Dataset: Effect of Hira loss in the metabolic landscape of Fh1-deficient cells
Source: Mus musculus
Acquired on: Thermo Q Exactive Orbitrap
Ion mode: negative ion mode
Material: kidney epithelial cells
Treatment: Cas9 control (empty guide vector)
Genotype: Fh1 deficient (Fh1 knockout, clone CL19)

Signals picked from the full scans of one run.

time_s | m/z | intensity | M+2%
8 | 167.054 | 6.9e4 | -
22 | 139.007 | 7.4e5 | -
22 | 93.019 | 7.5e4 | -
27 | 106.041 | 1.1e5 | -
30 | 167.054 | 9.6e4 | -
34 | 85.029 | 3.4e5 | -
35 | 146.046 | 1.0e5 | -
36 | 138.020 | 8.1e5 | -
42 | 138.020 | 8.3e5 | -
43 | 125.900 | 7.6e4 | -
45 | 252.885 | 1.5e5 | -
46 | 93.019 | 7.8e4 | -
49 | 219.187 | 9.9e4 | -
49 | 411.091 | 7.8e4 | -
56 | 529.131 | 9.2e4 | -
58 | 169.850 | 1.1e5 | -
58 | 167.852 | 9.3e4 | -
58 | 485.140 | 7.8e4 | -
59 | 125.900 | 8.9e4 | -
63 | 103.999 | 7.0e5 | -
63 | 409.109 | 2.9e5 | -
63 | 289.088 | 2.1e5 | -
63 | 317.082 | 8.5e4 | -
65 | 343.064 | 3.3e5 | -
65 | 472.105 | 1.8e5 | -
65 | 167.054 | 7.9e4 | -
66 | 232.925 | 1.9e5 | -
66 | 125.900 | 7.8e4 | -
67 | 333.078 | 4.0e5 | -
67 | 174.955 | 1.1e5 | -
67 | 219.187 | 8.6e4 | -
68 | 154.948 | 3.1e5 | -
68 | 118.051 | 2.6e5 | -
68 | 173.958 | 1.6e5 | -
69 | 254.883 | 1.3e5 | -
70 | 141.075 | 7.2e4 | -
72 | 136.992 | 3.7e5 | -
72 | 419.012 | 1.0e5 | -
73 | 461.161 | 1.3e5 | -
73 | 210.077 | 8.1e4 | -
74 | 867.518 | 6.9e5 | 20
74 | 795.520 | 6.0e5 | -
74 | 791.489 | 5.6e5 | -
74 | 769.504 | 3.0e5 | -
74 | 125.900 | 1.6e5 | -
74 | 799.556 | 1.3e5 | -
74 | 815.489 | 1.2e5 | -
74 | 219.165 | 9.5e4 | -
74 | 314.141 | 8.7e4 | -
74 | 344.151 | 6.6e4 | -
75 | 773.536 | 8.8e5 | -
75 | 745.505 | 7.3e5 | -
75 | 793.504 | 6.7e5 | -
75 | 835.535 | 6.0e5 | 26
75 | 817.504 | 5.7e5 | -
75 | 771.520 | 5.0e5 | -
75 | 841.503 | 4.8e5 | -
75 | 843.515 | 4.6e5 | -
75 | 808.515 | 3.7e5 | -
75 | 797.535 | 3.6e5 | -
75 | 784.515 | 3.4e5 | -
75 | 782.500 | 2.9e5 | -
75 | 869.561 | 2.8e5 | -
75 | 845.532 | 2.8e5 | -
75 | 873.550 | 2.6e5 | -
75 | 743.489 | 2.6e5 | -
75 | 871.534 | 2.5e5 | -
75 | 767.490 | 2.2e5 | -
75 | 719.489 | 2.1e5 | -
75 | 98.398 | 1.9e5 | -
75 | 717.473 | 1.5e5 | -
75 | 839.489 | 1.5e5 | -
75 | 838.562 | 1.4e5 | -
75 | 831.504 | 1.4e5 | -
75 | 832.512 | 1.3e5 | -
75 | 317.140 | 1.2e5 | -
75 | 871.572 | 1.1e5 | -
75 | 235.122 | 1.0e5 | -
75 | 98.509 | 9.8e4 | -
75 | 84.504 | 7.5e4 | -
76 | 273.128 | 7.7e5 | -
76 | 833.521 | 6.4e5 | -
76 | 758.500 | 5.8e5 | -
76 | 732.484 | 5.5e5 | -
76 | 881.520 | 3.3e5 | -
76 | 433.141 | 2.9e5 | -
76 | 807.504 | 2.8e5 | -
76 | 855.505 | 2.6e5 | -
76 | 489.279 | 2.3e5 | -
76 | 465.290 | 1.9e5 | -
76 | 806.499 | 1.5e5 | -
76 | 118.323 | 1.3e5 | -
76 | 800.549 | 1.1e5 | -
76 | 609.475 | 1.0e5 | -
76 | 83.060 | 8.8e4 | -
76 | 258.114 | 7.6e4 | -
77 | 738.511 | 9.0e5 | 28
77 | 720.499 | 8.7e5 | -
77 | 772.530 | 6.1e5 | -
77 | 736.494 | 4.3e5 | -
77 | 239.060 | 2.8e5 | -
77 | 365.343 | 2.7e5 | -
77 | 381.233 | 1.9e5 | -
77 | 321.211 | 1.8e5 | -
77 | 441.254 | 1.7e5 | -
77 | 285.223 | 1.6e5 | -
77 | 176.844 | 1.6e5 | -
77 | 358.243 | 1.3e5 | -
77 | 425.259 | 1.1e5 | -
77 | 753.562 | 9.1e4 | -
79 | 750.547 | 8.5e5 | 21
79 | 353.201 | 6.0e5 | -
79 | 536.507 | 5.9e5 | -
79 | 534.491 | 5.9e5 | -
79 | 337.206 | 3.9e5 | -
79 | 698.559 | 3.3e5 | -
79 | 397.227 | 2.9e5 | -
79 | 726.546 | 2.5e5 | -
79 | 309.223 | 1.8e5 | -
79 | 508.475 | 1.6e5 | -
79 | 535.522 | 1.6e5 | -
79 | 824.548 | 1.6e5 | -
79 | 644.601 | 1.5e5 | -
79 | 409.312 | 1.4e5 | -
79 | 307.265 | 1.3e5 | -
79 | 803.564 | 1.3e5 | -
79 | 864.540 | 1.1e5 | -
79 | 696.498 | 1.1e5 | -
79 | 367.359 | 9.4e4 | -
79 | 80.282 | 8.2e4 | -
79 | 173.082 | 8.0e4 | -
79 | 251.202 | 7.8e4 | -
79 | 82.949 | 6.9e4 | -
80 | 868.573 | 8.2e5 | -
80 | 327.234 | 6.3e5 | -
80 | 866.557 | 5.6e5 | -
80 | 840.542 | 4.7e5 | -
80 | 279.234 | 4.6e5 | -
80 | 854.593 | 3.7e5 | -
80 | 305.249 | 3.7e5 | -
80 | 329.249 | 3.5e5 | -
80 | 435.959 | 3.3e5 | -
80 | 213.056 | 3.3e5 | -
80 | 852.577 | 2.9e5 | -
80 | 326.234 | 2.5e5 | -
80 | 894.588 | 2.5e5 | -
80 | 688.494 | 2.1e5 | -
80 | 698.515 | 2.1e5 | -
80 | 892.572 | 1.8e5 | -
80 | 896.603 | 1.8e5 | -
80 | 267.234 | 1.5e5 | -
80 | 671.468 | 1.5e5 | -
80 | 355.286 | 1.4e5 | -
80 | 303.201 | 1.3e5 | -
80 | 301.218 | 1.3e5 | -
80 | 522.491 | 1.2e5 | -
80 | 555.274 | 1.2e5 | -
80 | 838.524 | 1.1e5 | -
80 | 878.593 | 1.1e5 | -
80 | 313.080 | 9.4e4 | -
81 | 842.557 | 8.5e5 | -
81 | 816.542 | 6.1e5 | -
81 | 303.234 | 5.8e5 | -
81 | 404.151 | 4.5e5 | -
81 | 714.510 | 4.3e5 | -
81 | 742.541 | 4.1e5 | 26
81 | 716.526 | 3.4e5 | -
81 | 700.530 | 3.2e5 | -
81 | 826.562 | 3.2e5 | -
81 | 599.360 | 3.2e5 | -
81 | 297.244 | 3.1e5 | -
81 | 269.249 | 2.7e5 | -
81 | 275.170 | 2.6e5 | -
81 | 804.541 | 2.4e5 | -
81 | 307.159 | 2.4e5 | -
81 | 299.260 | 2.3e5 | -
81 | 309.281 | 2.0e5 | -
81 | 850.562 | 1.8e5 | -
81 | 79.956 | 1.7e5 | -
81 | 509.290 | 1.7e5 | -
81 | 814.526 | 1.5e5 | -
81 | 736.531 | 1.5e5 | -
81 | 645.452 | 1.4e5 | -
81 | 367.286 | 1.3e5 | -
81 | 90.954 | 1.3e5 | -
81 | 686.479 | 1.2e5 | -
81 | 341.271 | 1.0e5 | -
81 | 331.265 | 9.2e4 | -
81 | 327.255 | 8.1e4 | -
82 | 844.573 | 7.7e5 | -
82 | 269.132 | 7.0e5 | -
82 | 277.145 | 6.2e5 | -
82 | 870.589 | 5.6e5 | -
82 | 804.578 | 4.6e5 | -
82 | 776.547 | 4.5e5 | -
82 | 806.556 | 3.9e5 | -
82 | 241.218 | 3.7e5 | -
82 | 828.577 | 3.3e5 | -
82 | 271.229 | 3.2e5 | -
82 | 832.572 | 2.7e5 | -
82 | 802.560 | 2.6e5 | -
82 | 209.086 | 2.2e5 | -
82 | 379.156 | 2.2e5 | -
82 | 778.526 | 2.1e5 | -
82 | 672.499 | 2.0e5 | -
82 | 269.213 | 1.6e5 | -
82 | 834.587 | 1.6e5 | -
82 | 88.063 | 1.6e5 | -
82 | 91.178 | 1.4e5 | -
82 | 363.161 | 1.1e5 | -
82 | 402.136 | 9.9e4 | -
82 | 295.229 | 8.6e4 | -
82 | 311.224 | 7.7e4 | -
82 | 850.610 | 7.6e4 | -
83 | 227.202 | 8.4e5 | -
83 | 389.328 | 3.3e5 | -
83 | 779.565 | 2.8e5 | -
83 | 357.150 | 2.4e5 | -
83 | 280.953 | 2.2e5 | -
83 | 248.081 | 1.9e5 | -
83 | 279.162 | 1.9e5 | -
83 | 236.106 | 1.6e5 | -
83 | 735.532 | 1.4e5 | -
83 | 449.137 | 1.2e5 | -
84 | 365.140 | 7.3e5 | -
84 | 341.307 | 3.6e5 | -
84 | 621.306 | 3.3e5 | -
84 | 349.145 | 3.1e5 | -
84 | 256.193 | 2.6e5 | -
84 | 415.344 | 1.8e5 | -
84 | 295.134 | 1.6e5 | -
84 | 239.130 | 1.3e5 | -
84 | 213.187 | 1.2e5 | -
84 | 616.472 | 1.2e5 | -
84 | 313.239 | 1.0e5 | -
84 | 178.844 | 1.0e5 | -
84 | 225.187 | 9.6e4 | -
86 | 597.306 | 4.8e5 | -
86 | 269.140 | 3.5e5 | -
86 | 619.290 | 2.3e5 | -
86 | 522.285 | 2.0e5 | -
86 | 125.900 | 1.5e5 | -
86 | 524.301 | 1.2e5 | -
86 | 298.073 | 1.1e5 | -
86 | 552.275 | 1.1e5 | -
86 | 291.161 | 9.9e4 | -
86 | 427.235 | 8.8e4 | -
87 | 253.145 | 4.1e5 | -
87 | 599.323 | 3.6e5 | -
87 | 421.242 | 3.0e5 | -
87 | 211.134 | 2.1e5 | -
87 | 528.275 | 2.0e5 | -
87 | 135.067 | 1.9e5 | -
87 | 221.155 | 1.7e5 | -
87 | 411.240 | 1.5e5 | -
87 | 247.138 | 1.2e5 | -
87 | 98.813 | 1.2e5 | -
87 | 374.141 | 9.7e4 | -
87 | 134.865 | 7.6e4 | -
88 | 393.229 | 7.2e5 | -
88 | 458.241 | 5.3e5 | -
88 | 584.359 | 4.7e5 | -
88 | 431.222 | 4.6e5 | 33
88 | 429.081 | 3.6e5 | -
88 | 761.549 | 2.7e5 | -
88 | 464.316 | 2.5e5 | -
88 | 498.291 | 2.4e5 | -
88 | 351.219 | 1.9e5 | -
88 | 571.291 | 1.9e5 | -
88 | 807.596 | 1.9e5 | -
88 | 569.275 | 1.5e5 | -
88 | 300.088 | 1.2e5 | -
88 | 420.245 | 1.0e5 | -
88 | 500.279 | 9.1e4 | -
88 | 359.166 | 9.0e4 | -
88 | 372.161 | 8.4e4 | -
88 | 107.050 | 8.1e4 | -
88 | 492.347 | 7.0e4 | -
89 | 778.562 | 6.3e5 | -
89 | 436.284 | 5.8e5 | -
89 | 315.291 | 5.5e5 | -
89 | 795.558 | 2.4e5 | -
89 | 480.311 | 2.4e5 | -
89 | 830.592 | 2.1e5 | -
89 | 462.300 | 2.0e5 | -
89 | 478.295 | 1.7e5 | -
89 | 801.578 | 1.4e5 | -
89 | 873.606 | 1.1e5 | -
89 | 194.083 | 9.7e4 | -
90 | 205.160 | 6.9e5 | -
90 | 343.171 | 5.6e5 | -
90 | 582.343 | 4.7e5 | -
90 | 353.234 | 1.6e5 | -
90 | 305.177 | 6.6e4 | -
91 | 381.204 | 9.2e5 | -
91 | 556.327 | 9.1e5 | -
91 | 307.167 | 2.3e5 | -
91 | 438.300 | 2.0e5 | -
91 | 554.311 | 2.0e5 | -
91 | 452.280 | 1.6e5 | -
91 | 402.178 | 1.0e5 | -
91 | 201.114 | 7.2e4 | -
93 | 242.177 | 7.3e5 | -
93 | 448.308 | 1.4e5 | -
93 | 317.140 | 1.3e5 | -
93 | 261.114 | 1.3e5 | -
93 | 275.093 | 1.3e5 | -
93 | 248.990 | 1.2e5 | -
93 | 542.348 | 1.2e5 | -
93 | 369.313 | 1.2e5 | -
93 | 201.023 | 1.2e5 | -
93 | 314.141 | 1.1e5 | -
93 | 260.130 | 9.8e4 | -
93 | 258.114 | 9.8e4 | -
93 | 153.092 | 9.7e4 | -
93 | 185.119 | 9.2e4 | -
93 | 220.793 | 8.3e4 | -
93 | 86.000 | 7.3e4 | -
94 | 171.103 | 6.8e5 | -
94 | 239.093 | 6.7e5 | -
94 | 285.127 | 4.7e5 | -
94 | 341.282 | 4.5e5 | -
94 | 386.183 | 3.5e5 | -
94 | 254.104 | 2.8e5 | -
94 | 194.119 | 2.4e5 | -
94 | 198.077 | 1.3e5 | -
94 | 197.082 | 1.2e5 | -
94 | 152.072 | 9.7e4 | -
94 | 229.109 | 9.6e4 | -
94 | 223.109 | 9.4e4 | -
94 | 182.010 | 8.9e4 | -
95 | 170.083 | 8.4e5 | -
95 | 241.072 | 8.2e5 | -
95 | 213.078 | 7.6e5 | -
95 | 226.109 | 6.9e5 | -
95 | 269.104 | 6.3e5 | -
95 | 214.072 | 6.1e5 | -
95 | 227.093 | 6.0e5 | -
95 | 182.046 | 5.8e5 | -
95 | 225.077 | 5.7e5 | -
95 | 211.062 | 5.6e5 | -
95 | 172.098 | 5.1e5 | -
95 | 224.093 | 4.4e5 | -
95 | 210.077 | 3.7e5 | -
95 | 155.035 | 3.5e5 | -
95 | 211.098 | 3.2e5 | -
95 | 158.083 | 3.1e5 | -
95 | 138.056 | 2.9e5 | -
95 | 241.109 | 2.2e5 | -
95 | 344.151 | 2.2e5 | -
95 | 241.145 | 1.8e5 | -
95 | 187.098 | 1.6e5 | -
95 | 203.093 | 1.5e5 | -
95 | 283.119 | 1.4e5 | -
95 | 301.130 | 1.4e5 | -
95 | 154.051 | 1.4e5 | -
95 | 398.183 | 1.2e5 | -
95 | 330.172 | 1.1e5 | -
95 | 141.056 | 1.1e5 | -
96 | 311.114 | 9.2e5 | -
96 | 156.067 | 8.2e5 | -
96 | 187.061 | 8.1e5 | -
96 | 243.088 | 8.0e5 | -
96 | 201.077 | 7.5e5 | -
96 | 229.072 | 7.5e5 | -
96 | 153.072 | 6.6e5 | -
96 | 231.136 | 5.5e5 | -
96 | 215.093 | 4.3e5 | -
96 | 181.062 | 4.1e5 | -
96 | 257.104 | 3.4e5 | -
96 | 201.041 | 3.3e5 | -
96 | 259.083 | 3.3e5 | -
96 | 394.171 | 3.2e5 | -
96 | 199.098 | 3.1e5 | -
96 | 191.020 | 2.7e5 | -
96 | 327.109 | 2.7e5 | -
96 | 258.146 | 2.4e5 | -
96 | 231.088 | 2.4e5 | -
96 | 203.057 | 2.3e5 | -
96 | 312.146 | 2.1e5 | -
96 | 271.120 | 2.0e5 | -
96 | 245.104 | 2.0e5 | -
96 | 579.335 | 1.7e5 | -
96 | 240.125 | 1.7e5 | -
96 | 255.088 | 1.6e5 | -
96 | 125.900 | 1.5e5 | -
96 | 111.045 | 1.5e5 | -
96 | 167.054 | 1.4e5 | -
96 | 285.099 | 1.4e5 | -
96 | 315.110 | 8.5e4 | -
96 | 277.109 | 7.9e4 | -
96 | 227.990 | 6.8e4 | -
97 | 240.088 | 8.0e5 | -
97 | 96.970 | 7.7e5 | -
97 | 138.086 | 4.5e5 | -
97 | 329.125 | 2.9e5 | -
97 | 127.040 | 2.5e5 | -
97 | 263.114 | 2.3e5 | -
97 | 366.167 | 2.2e5 | -
97 | 175.062 | 2.1e5 | -
